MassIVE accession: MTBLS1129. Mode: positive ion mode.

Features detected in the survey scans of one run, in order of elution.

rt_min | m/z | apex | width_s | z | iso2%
2.36 | 654.093 | 3.3e3 | 2 | 2 | -
2.36 | 453.206 | 3.2e3 | 2 | 2 | -
2.36 | 639.835 | 3.1e3 | 3 | 2 | -
2.37 | 708.356 | 8.9e3 | 2 | 2 | -
2.37 | 567.094 | 5.7e3 | 3 | - | -
2.37 | 600.286 | 3.9e3 | 2 | 3 | -
2.37 | 567.286 | 3.8e3 | 3 | - | -
2.37 | 640.084 | 3.4e3 | 2 | - | -
2.37 | 367.654 | 6.8e3 | 2 | 2 | -
2.37 | 378.640 | 5.9e3 | 2 | - | -
2.37 | 410.229 | 4.7e3 | 2 | - | -
2.37 | 543.317 | 4.6e3 | 2 | - | -
2.38 | 441.331 | 1.0e4 | 2 | - | -
2.38 | 221.169 | 7.3e3 | 2 | - | -
2.38 | 577.264 | 6.6e3 | 2 | 1 | -
2.38 | 405.603 | 6.0e3 | 3 | 2 | -
2.38 | 335.853 | 4.2e3 | 2 | - | -
2.38 | 476.008 | 4.0e3 | 2 | - | -
2.38 | 512.277 | 3.7e3 | 2 | 2 | -
2.38 | 475.505 | 1.9e4 | 2 | - | -
2.38 | 475.254 | 1.8e4 | 2 | 2 | -
2.38 | 633.331 | 1.3e4 | 3 | 3 | -
2.38 | 475.751 | 9.7e3 | 2 | - | -
2.38 | 658.837 | 6.1e3 | 5 | 2 | -
2.38 | 484.993 | 5.9e3 | 3 | - | -
2.38 | 114.091 | 5.8e3 | 2 | - | -
2.38 | 718.041 | 4.1e3 | 2 | 3 | -
2.38 | 360.852 | 3.9e3 | 2 | 3 | -
2.38 | 485.243 | 3.4e3 | 2 | - | -
2.39 | 281.113 | 9.3e3 | 3 | - | -
2.39 | 435.235 | 8.6e3 | 2 | 2 | -
2.39 | 682.041 | 8.2e3 | 2 | 3 | -
2.39 | 380.219 | 3.7e3 | 2 | 2 | -
2.39 | 534.288 | 9.0e3 | 2 | 3 | -
2.39 | 435.484 | 6.5e3 | 3 | - | -
2.39 | 400.970 | 6.2e3 | 3 | 2 | -
2.39 | 401.219 | 6.0e3 | 2 | - | -
2.39 | 579.975 | 3.9e3 | 3 | 3 | -
2.40 | 692.043 | 9.0e3 | 2 | 3 | -
2.40 | 509.608 | 6.5e3 | 2 | 3 | -
2.40 | 448.257 | 4.7e3 | 2 | - | -
2.40 | 459.240 | 4.0e3 | 3 | - | -
2.40 | 529.022 | 3.4e3 | 3 | - | -
2.40 | 590.983 | 3.2e3 | 2 | - | -
2.40 | 419.894 | 5.0e3 | 3 | 3 | -
2.40 | 459.247 | 4.6e3 | 2 | - | -
2.40 | 443.495 | 3.7e3 | 2 | - | -
2.40 | 564.793 | 3.7e3 | 2 | - | -
2.40 | 456.235 | 3.6e3 | 2 | 2 | -
2.41 | 448.744 | 4.5e3 | 2 | - | -
2.41 | 443.239 | 4.3e3 | 2 | 2 | -
2.41 | 565.039 | 3.9e3 | 3 | 2 | -
2.41 | 472.277 | 3.3e3 | 2 | - | -
2.41 | 488.727 | 1.5e4 | 2 | 2 | -
2.41 | 590.301 | 8.1e3 | 2 | - | -
2.41 | 276.181 | 4.4e3 | 2 | - | -
2.41 | 482.510 | 3.7e3 | 2 | - | -
2.42 | 261.143 | 1.3e4 | 2 | - | -
2.42 | 390.185 | 5.3e3 | 2 | - | -
2.42 | 329.692 | 5.3e3 | 2 | 2 | -
2.42 | 239.966 | 5.2e3 | 10 | - | -
2.42 | 332.180 | 4.4e3 | 4 | - | -
2.42 | 442.559 | 1.2e4 | 2 | 3 | -
2.42 | 362.192 | 1.0e4 | 2 | - | -
2.42 | 339.160 | 8.3e3 | 2 | - | -
2.43 | 547.622 | 1.9e4 | 2 | 1 | -
2.43 | 718.308 | 9.5e3 | 2 | 1 | 14
2.43 | 378.629 | 8.3e3 | 2 | 2 | -
2.43 | 420.454 | 3.7e3 | 2 | - | -
2.43 | 293.697 | 3.5e3 | 3 | - | -
2.43 | 560.266 | 3.3e3 | 3 | - | -
2.43 | 420.705 | 3.1e3 | 2 | - | -
2.43 | 464.571 | 4.1e3 | 3 | 3 | -
2.43 | 326.171 | 3.8e3 | 3 | - | -
2.43 | 366.841 | 3.2e3 | 3 | - | -
2.43 | 541.654 | 3.2e3 | 2 | - | -
2.43 | 373.695 | 3.2e3 | 2 | - | -
2.43 | 160.075 | 3.1e3 | 2 | - | -
2.44 | 534.065 | 2.1e4 | 2 | - | -
2.44 | 533.666 | 1.8e4 | 2 | - | -
2.44 | 475.917 | 1.6e4 | 2 | 3 | -
2.44 | 666.827 | 1.6e4 | 2 | 2 | -
2.44 | 283.175 | 1.4e4 | 2 | - | -
2.44 | 667.577 | 1.0e4 | 1 | - | -
2.44 | 288.169 | 8.1e3 | 3 | - | -
2.44 | 534.468 | 5.0e3 | 2 | - | -
2.44 | 713.371 | 3.8e3 | 2 | 2 | -
2.44 | 676.817 | 3.8e3 | 1 | - | -
2.44 | 541.456 | 3.8e3 | 2 | - | -
2.44 | 540.790 | 3.7e3 | 2 | - | -
2.44 | 558.288 | 3.4e3 | 2 | - | -
2.44 | 488.566 | 3.2e3 | 2 | 3 | -
2.44 | 541.257 | 3.1e3 | 3 | - | -
2.44 | 686.317 | 1.4e4 | 2 | - | -
2.44 | 534.263 | 1.1e4 | 3 | - | -
2.44 | 362.635 | 8.0e3 | 2 | 2 | -
2.44 | 412.558 | 3.2e3 | 5 | - | -
2.44 | 580.302 | 3.2e3 | 2 | 2 | -
2.44 | 606.780 | 3.0e3 | 2 | - | -
2.45 | 517.302 | 9.2e3 | 3 | - | -
2.45 | 155.155 | 5.8e3 | 2 | - | -
2.45 | 441.500 | 4.7e3 | 2 | - | -
2.45 | 586.292 | 3.9e3 | 3 | 2 | -
2.45 | 236.073 | 3.9e3 | 9 | - | -
2.45 | 571.301 | 3.5e3 | 3 | 3 | -
2.45 | 441.757 | 3.3e3 | 2 | 2 | -
2.45 | 361.677 | 9.9e3 | 3 | - | -
2.45 | 504.937 | 6.1e3 | 3 | 3 | -
2.45 | 316.208 | 4.9e3 | 1 | - | -
2.46 | 687.319 | 8.3e3 | 3 | 2 | -
2.46 | 176.554 | 4.4e3 | 111 | - | -
2.46 | 622.317 | 3.1e3 | 3 | 2 | -
2.46 | 418.199 | 5.9e3 | 2 | - | -
2.46 | 434.872 | 5.0e3 | 2 | 3 | -
2.46 | 763.376 | 4.1e3 | 3 | - | -
2.46 | 336.703 | 3.1e3 | 2 | - | -
2.46 | 413.904 | 3.0e3 | 2 | 3 | -
2.47 | 547.951 | 1.8e4 | 3 | 3 | -
2.47 | 470.721 | 1.2e4 | 2 | - | -
2.47 | 326.801 | 5.3e3 | 3 | - | -
2.47 | 398.237 | 4.2e3 | 2 | 2 | -
2.47 | 118.122 | 4.1e3 | 6 | - | -
2.47 | 560.600 | 4.0e3 | 3 | 3 | -
2.47 | 236.999 | 4.0e3 | 18 | - | -
2.47 | 126.989 | 3.8e3 | 13 | - | -
2.47 | 420.701 | 3.5e3 | 3 | - | -
2.47 | 651.805 | 3.4e3 | 2 | 2 | -
2.47 | 821.420 | 3.1e3 | 3 | 2 | -
2.47 | 420.954 | 3.1e3 | 3 | - | -
2.48 | 458.584 | 1.7e4 | 2 | - | -
2.48 | 451.260 | 5.8e3 | 2 | 2 | -
2.48 | 491.758 | 5.5e3 | 2 | - | -
2.48 | 469.773 | 4.3e3 | 2 | 2 | -
2.48 | 353.652 | 3.5e3 | 3 | - | -
2.48 | 301.118 | 2.1e4 | 2 | 1 | -
2.48 | 679.351 | 5.8e3 | 2 | - | -
2.48 | 471.537 | 4.1e3 | 2 | 3 | -
2.48 | 430.886 | 4.0e3 | 2 | 3 | -
2.48 | 461.246 | 3.6e3 | 2 | 3 | -
2.48 | 425.741 | 3.5e3 | 1 | - | -
2.49 | 477.561 | 8.8e3 | 2 | 3 | -
2.49 | 272.936 | 5.5e3 | 3 | - | -
2.49 | 215.656 | 5.1e3 | 2 | - | -
2.49 | 494.622 | 3.2e3 | 2 | 3 | -
2.49 | 534.744 | 3.2e3 | 2 | - | -
2.49 | 490.210 | 3.1e3 | 2 | - | -
2.49 | 384.772 | 9.1e3 | 2 | 2 | -
2.49 | 424.896 | 7.5e3 | 2 | 3 | -
2.49 | 317.217 | 4.3e3 | 2 | - | -
2.50 | 760.882 | 2.2e4 | 3 | 2 | -
2.50 | 174.021 | 1.2e4 | 3 | - | -
2.50 | 779.854 | 1.0e4 | 3 | 2 | -
2.50 | 771.870 | 7.4e3 | 3 | 2 | -
2.50 | 514.915 | 5.9e3 | 3 | 3 | -
2.50 | 505.263 | 5.7e3 | 4 | 3 | -
2.50 | 507.596 | 5.1e3 | 2 | 3 | -
2.50 | 399.922 | 4.2e3 | 3 | - | -
2.50 | 371.218 | 3.2e3 | 3 | - | -
2.50 | 388.150 | 3.0e3 | 2 | - | -
2.50 | 532.892 | 7.0e3 | 3 | 3 | -
2.50 | 400.172 | 4.4e3 | 2 | - | -
2.50 | 382.160 | 3.6e3 | 3 | - | -
2.50 | 222.147 | 3.1e3 | 2 | - | -
2.51 | 352.218 | 9.1e3 | 1 | - | -
2.51 | 438.913 | 5.8e3 | 2 | 3 | -
2.51 | 496.268 | 3.8e3 | 2 | - | -
2.51 | 231.907 | 4.1e3 | 30 | - | -
2.51 | 443.571 | 3.8e3 | 2 | 3 | -
2.51 | 344.181 | 3.3e3 | 2 | - | -
2.52 | 198.940 | 1.4e4 | 1 | - | -
2.52 | 188.919 | 1.1e4 | 2 | - | -
2.52 | 280.097 | 8.3e3 | 2 | - | -
2.52 | 151.035 | 6.7e3 | 116 | - | -
2.52 | 229.145 | 4.4e3 | 2 | - | -
2.52 | 167.012 | 1.4e4 | 118 | - | -
2.52 | 391.726 | 8.5e3 | 2 | 2 | -
2.52 | 585.376 | 6.8e3 | 2 | - | -
2.52 | 239.966 | 5.9e3 | 2 | - | -
2.52 | 257.979 | 4.4e3 | 16 | - | -
2.52 | 380.222 | 4.0e3 | 3 | 2 | -
2.53 | 255.942 | 1.0e4 | 5 | - | -
2.53 | 120.080 | 7.4e3 | 2 | - | -
2.53 | 180.101 | 3.3e3 | 2 | - | -
2.53 | 765.366 | 1.6e4 | 2 | 2 | -
2.53 | 392.676 | 1.5e4 | 2 | 2 | -
2.53 | 392.927 | 1.3e4 | 2 | - | -
2.53 | 255.945 | 1.2e4 | 39 | - | -
2.53 | 272.933 | 6.0e3 | 28 | - | -
2.53 | 556.480 | 4.7e3 | 2 | - | -
2.53 | 517.908 | 4.5e3 | 2 | 3 | -
2.53 | 535.882 | 4.1e3 | 2 | 3 | -
2.53 | 402.162 | 4.1e3 | 2 | - | -
2.53 | 236.070 | 3.7e3 | 6 | - | -
2.53 | 168.023 | 3.4e3 | 75 | - | -
2.53 | 556.681 | 3.3e3 | 2 | - | -
2.53 | 695.099 | 3.2e3 | 2 | 2 | -
2.54 | 523.234 | 1.5e4 | 3 | 3 | -
2.54 | 118.065 | 4.3e3 | 4 | - | -
2.54 | 594.803 | 4.2e3 | 2 | 2 | -
2.54 | 695.344 | 3.9e3 | 2 | - | -
2.54 | 295.127 | 3.8e3 | 2 | - | -
2.54 | 396.873 | 1.4e4 | 2 | 3 | -
2.54 | 784.357 | 5.4e3 | 2 | 3 | -
2.54 | 430.176 | 3.5e3 | 2 | - | -
2.55 | 130.158 | 1.3e4 | 3 | 1 | -
2.55 | 588.523 | 1.1e4 | 2 | 2 | -
2.55 | 560.253 | 8.5e3 | 2 | - | -
2.55 | 820.899 | 7.4e3 | 2 | 2 | -
2.55 | 220.063 | 6.2e3 | 2 | - | -
2.55 | 589.279 | 5.5e3 | 2 | - | -
2.55 | 560.924 | 4.0e3 | 2 | - | -
2.55 | 263.138 | 4.0e3 | 3 | - | -
2.55 | 598.011 | 3.5e3 | 2 | 2 | -
2.56 | 327.200 | 2.0e4 | 3 | - | -
2.56 | 344.227 | 1.3e4 | 2 | 1 | -
2.56 | 396.174 | 5.0e3 | 2 | - | -
2.56 | 598.261 | 3.3e3 | 2 | 2 | -
2.56 | 366.169 | 3.2e3 | 2 | - | -
2.57 | 653.324 | 1.3e4 | 2 | - | -
2.57 | 464.844 | 1.1e4 | 2 | - | -
2.57 | 580.803 | 8.0e3 | 2 | - | -
2.57 | 465.047 | 7.4e3 | 2 | - | -
2.57 | 481.222 | 7.0e3 | 2 | 2 | -
2.57 | 580.554 | 6.0e3 | 2 | 2 | -
2.57 | 346.138 | 5.9e3 | 3 | - | -
2.57 | 147.035 | 3.4e3 | 18 | - | -
2.57 | 464.644 | 7.5e3 | 2 | - | -
2.57 | 443.213 | 4.4e3 | 2 | - | -
2.57 | 347.214 | 3.6e3 | 2 | 3 | -
2.57 | 126.994 | 3.4e3 | 7 | - | -
2.58 | 463.909 | 1.0e4 | 2 | 3 | -
2.58 | 547.760 | 4.9e3 | 2 | 2 | -
2.58 | 465.250 | 4.1e3 | 3 | - | -
2.58 | 695.357 | 3.7e3 | 4 | 2 | -
2.58 | 129.979 | 3.2e3 | 93 | - | -
2.58 | 358.197 | 1.5e4 | 2 | - | -
2.58 | 526.292 | 9.5e3 | 2 | - | -
2.58 | 527.042 | 9.0e3 | 2 | 2 | -
2.58 | 526.045 | 8.8e3 | 2 | 2 | -
2.58 | 271.178 | 4.7e3 | 2 | - | -
2.58 | 526.802 | 3.2e3 | 2 | - | -
2.59 | 559.354 | 1.5e4 | 2 | 1 | -
2.59 | 527.289 | 7.9e3 | 2 | - | -
2.59 | 472.287 | 6.7e3 | 3 | 2 | -
2.59 | 702.380 | 3.7e3 | 3 | 3 | -
2.59 | 581.341 | 3.4e3 | 2 | - | -
2.59 | 583.280 | 1.0e4 | 2 | 2 | -
2.59 | 345.199 | 3.9e3 | 2 | - | -
2.59 | 471.929 | 3.4e3 | 2 | - | -
2.59 | 401.837 | 3.2e3 | 2 | 3 | -
2.60 | 554.291 | 4.6e3 | 3 | - | -
2.60 | 394.850 | 4.4e3 | 3 | 3 | -
2.60 | 661.059 | 2.0e4 | 2 | - | -
2.60 | 578.430 | 1.6e4 | 2 | - | -
2.60 | 578.302 | 1.6e4 | 2 | - | -
2.60 | 679.208 | 1.5e4 | 3 | - | -
2.60 | 578.177 | 1.3e4 | 3 | 2 | -
2.60 | 791.911 | 1.1e4 | 2 | 3 | -
2.60 | 660.489 | 1.0e4 | 2 | - | -
2.60 | 792.416 | 9.4e3 | 3 | - | -
2.60 | 924.675 | 9.4e3 | 2 | - | -
2.60 | 770.398 | 9.2e3 | 2 | 1 | -
2.60 | 661.344 | 8.7e3 | 2 | - | -
2.60 | 924.876 | 7.4e3 | 2 | - | -
2.60 | 594.437 | 7.2e3 | 3 | - | -
2.60 | 554.763 | 6.9e3 | 2 | - | -
2.60 | 529.029 | 6.9e3 | 2 | - | -
2.60 | 924.473 | 6.7e3 | 2 | - | -
2.60 | 715.936 | 4.8e3 | 2 | - | -
2.60 | 423.224 | 4.7e3 | 2 | - | -
2.60 | 834.081 | 4.4e3 | 3 | - | -
2.60 | 679.640 | 4.2e3 | 2 | - | -
2.60 | 627.830 | 4.0e3 | 1 | 2 | -
2.60 | 776.892 | 4.0e3 | 3 | 3 | -
2.60 | 925.276 | 3.9e3 | 2 | - | -
2.60 | 666.192 | 3.8e3 | 3 | - | -
2.60 | 578.800 | 3.8e3 | 3 | - | -
2.60 | 666.341 | 3.7e3 | 2 | - | -
2.60 | 671.357 | 3.5e3 | 2 | - | -
2.60 | 932.268 | 3.4e3 | 2 | - | -
2.60 | 715.066 | 3.2e3 | 3 | 1 | -
2.61 | 679.067 | 2.0e4 | 2 | - | -
2.61 | 771.069 | 1.9e4 | 2 | - | -
2.61 | 993.504 | 1.9e4 | 2 | 1 | -
2.61 | 452.729 | 1.7e4 | 3 | 2 | -
2.61 | 993.705 | 1.7e4 | 2 | - | -
2.61 | 678.927 | 1.5e4 | 2 | - | -
2.61 | 792.080 | 1.5e4 | 2 | - | -
2.61 | 834.415 | 1.4e4 | 2 | 3 | -
2.61 | 679.354 | 1.3e4 | 3 | - | -
2.61 | 993.299 | 1.3e4 | 2 | 1 | -
2.61 | 661.205 | 1.2e4 | 2 | - | -
2.61 | 715.355 | 1.2e4 | 2 | - | -
2.61 | 993.905 | 1.2e4 | 3 | - | -
2.61 | 710.648 | 1.2e4 | 3 | - | -
2.61 | 834.248 | 1.2e4 | 2 | 3 | -
2.61 | 715.498 | 9.9e3 | 3 | - | -
2.61 | 578.555 | 9.4e3 | 3 | - | -
2.61 | 715.645 | 8.7e3 | 2 | - | -
2.61 | 594.311 | 8.1e3 | 2 | - | -
2.61 | 994.103 | 8.0e3 | 2 | - | -
2.61 | 715.211 | 7.9e3 | 3 | - | -
2.61 | 670.923 | 7.5e3 | 2 | - | -
2.61 | 679.503 | 7.2e3 | 2 | - | -
2.61 | 678.780 | 6.7e3 | 3 | 1 | -
2.61 | 528.777 | 6.5e3 | 2 | 2 | -
2.61 | 715.789 | 6.3e3 | 2 | - | -
2.61 | 239.966 | 6.1e3 | 3 | - | -
2.61 | 670.784 | 5.7e3 | 2 | - | -
2.61 | 782.572 | 5.6e3 | 2 | 2 | -
2.61 | 749.392 | 5.6e3 | 2 | - | -
2.61 | 671.208 | 5.5e3 | 1 | - | -
2.61 | 594.186 | 5.5e3 | 3 | 2 | -
2.61 | 777.058 | 5.3e3 | 3 | - | -
2.61 | 594.563 | 5.2e3 | 2 | - | -
2.61 | 925.074 | 5.0e3 | 2 | - | -
2.61 | 791.743 | 5.0e3 | 2 | 1 | -
2.61 | 578.055 | 5.0e3 | 2 | - | -
2.61 | 694.927 | 4.5e3 | 2 | - | -
2.61 | 950.285 | 4.4e3 | 2 | - | -
2.61 | 642.623 | 4.4e3 | 3 | - | -
2.61 | 950.486 | 4.3e3 | 2 | - | -
2.61 | 336.393 | 4.2e3 | 3 | - | -
2.61 | 621.949 | 4.1e3 | 3 | - | -
2.61 | 695.071 | 4.1e3 | 2 | - | -
2.61 | 423.426 | 3.9e3 | 2 | - | -
2.61 | 840.738 | 3.5e3 | 2 | 2 | -
2.61 | 587.185 | 3.3e3 | 2 | - | -
2.61 | 443.533 | 3.2e3 | 2 | 3 | -
2.61 | 428.904 | 3.2e3 | 3 | 3 | -
2.61 | 777.391 | 3.2e3 | 2 | - | -
2.61 | 695.217 | 3.1e3 | 2 | - | -
2.61 | 694.787 | 3.0e3 | 2 | - | -
2.61 | 827.752 | 1.8e4 | 2 | 1 | -
2.61 | 792.072 | 1.4e4 | 2 | - | -
2.61 | 671.778 | 1.1e4 | 2 | 2 | -
2.61 | 516.289 | 1.0e4 | 2 | - | -
2.61 | 621.073 | 8.1e3 | 3 | - | -
2.61 | 621.819 | 7.9e3 | 3 | - | -
2.61 | 460.838 | 7.2e3 | 2 | 3 | -
2.61 | 671.063 | 7.1e3 | 3 | - | -
2.61 | 642.481 | 6.2e3 | 2 | - | -
2.61 | 993.100 | 5.1e3 | 2 | - | -
2.61 | 642.337 | 4.8e3 | 2 | - | -
2.61 | 782.411 | 4.5e3 | 2 | 3 | -
2.61 | 314.807 | 3.8e3 | 3 | - | -
2.61 | 435.540 | 3.7e3 | 2 | - | -
2.61 | 690.748 | 3.5e3 | 2 | 2 | -
2.61 | 711.943 | 3.5e3 | 2 | - | -
2.61 | 782.909 | 3.3e3 | 2 | - | -
2.61 | 562.294 | 3.2e3 | 2 | - | -
2.61 | 642.771 | 3.2e3 | 3 | - | -
2.61 | 818.753 | 3.2e3 | 2 | 3 | -
2.62 | 399.522 | 1.4e4 | 2 | 3 | -
2.62 | 279.092 | 6.6e3 | 38 | - | -
2.62 | 749.225 | 4.7e3 | 2 | 3 | -
2.62 | 299.895 | 4.7e3 | 3 | - | -
2.62 | 403.888 | 4.5e3 | 2 | - | -
2.62 | 466.251 | 4.4e3 | 2 | 2 | -
2.62 | 409.213 | 3.7e3 | 3 | - | -
2.62 | 598.779 | 3.7e3 | 2 | 1 | -
2.62 | 745.415 | 9.6e3 | 2 | 1 | -
2.62 | 392.187 | 6.1e3 | 2 | - | -
2.62 | 605.328 | 5.4e3 | 2 | - | -
2.62 | 763.348 | 5.4e3 | 2 | - | -
2.62 | 373.214 | 5.2e3 | 2 | 2 | -
2.62 | 663.380 | 4.5e3 | 2 | - | -
2.62 | 508.268 | 4.2e3 | 3 | 2 | -
2.63 | 442.591 | 1.6e4 | 2 | 3 | -
2.63 | 498.529 | 9.2e3 | 2 | 2 | -
2.63 | 456.648 | 9.1e3 | 2 | - | -
2.63 | 498.781 | 8.7e3 | 2 | - | -
2.63 | 664.366 | 7.5e3 | 2 | 3 | -
2.63 | 430.262 | 4.5e3 | 2 | - | -
2.63 | 574.494 | 4.3e3 | 2 | - | -
2.63 | 574.695 | 4.0e3 | 2 | - | -
2.63 | 673.493 | 3.3e3 | 3 | - | -
2.63 | 673.330 | 3.1e3 | 2 | 3 | -
2.63 | 455.237 | 3.0e3 | 2 | - | -
2.63 | 456.850 | 1.0e4 | 2 | - | -
2.63 | 343.234 | 6.6e3 | 2 | 2 | -
2.63 | 457.048 | 6.3e3 | 3 | - | -
2.63 | 570.805 | 6.1e3 | 2 | - | -
2.63 | 570.555 | 4.7e3 | 2 | 2 | -
2.64 | 733.844 | 8.2e3 | 2 | 2 | -
2.64 | 285.203 | 6.9e3 | 2 | - | -
2.64 | 351.702 | 6.4e3 | 3 | - | -
2.64 | 502.216 | 6.3e3 | 2 | 3 | -
2.64 | 677.639 | 5.5e3 | 2 | - | -
2.64 | 677.498 | 5.4e3 | 2 | - | -
2.64 | 677.348 | 5.4e3 | 2 | - | -
2.64 | 507.946 | 4.7e3 | 2 | - | -
2.64 | 496.760 | 4.4e3 | 2 | - | -
2.64 | 790.243 | 4.3e3 | 2 | - | -
2.64 | 592.938 | 3.9e3 | 2 | - | -
2.64 | 507.619 | 3.4e3 | 3 | - | -
2.64 | 448.733 | 3.1e3 | 2 | - | -
2.64 | 593.060 | 3.1e3 | 2 | - | -
2.64 | 677.779 | 3.9e3 | 2 | - | -
2.64 | 373.150 | 3.7e3 | 2 | - | -
